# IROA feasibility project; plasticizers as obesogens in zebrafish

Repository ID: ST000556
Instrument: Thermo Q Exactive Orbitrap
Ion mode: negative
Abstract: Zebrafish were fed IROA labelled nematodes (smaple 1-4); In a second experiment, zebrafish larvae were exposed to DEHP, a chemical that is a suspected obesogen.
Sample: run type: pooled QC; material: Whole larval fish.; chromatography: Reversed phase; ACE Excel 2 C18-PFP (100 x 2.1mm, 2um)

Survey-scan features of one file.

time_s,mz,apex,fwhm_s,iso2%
458,315.060,5.6e4,3,-
458,243.087,5.2e4,2,-
458,663.265,5.1e4,2,-
458,168.041,5.1e4,2,-
459,443.211,3.6e5,2,-
459,417.205,3.2e5,2,-
459,249.087,2.6e5,2,-
459,205.096,2.5e5,2,-
459,502.159,1.2e5,3,-
459,293.115,8.7e4,2,-
459,167.083,7.9e4,2,-
459,231.087,7.1e4,2,-
459,142.066,6.5e4,2,-
459,301.060,5.2e4,2,-
459,175.097,3.5e5,2,-
459,116.050,3.3e5,2,-
459,210.088,3.1e5,2,-
459,239.059,2.3e5,2,41
459,260.125,1.9e5,2,-
459,428.242,1.7e5,2,-
459,250.096,1.6e5,2,-
459,215.116,1.6e5,2,-
459,203.384,1.4e5,2,-
459,420.222,1.4e5,2,-
459,124.077,1.3e5,2,-
459,132.995,1.3e5,2,-
459,133.014,1.2e5,3,-
459,289.122,1.2e5,2,-
459,332.124,9.9e4,2,-
459,212.113,9.0e4,2,-
459,660.248,8.4e4,2,-
459,214.445,8.0e4,2,-
459,202.786,7.0e4,1,-
459,671.286,6.6e4,2,-
459,450.226,6.4e4,2,-
459,175.061,6.1e4,3,-
459,494.143,5.9e4,2,-
459,252.093,5.3e4,2,-
459,491.124,1.1e5,2,-
459,181.014,9.1e4,2,-
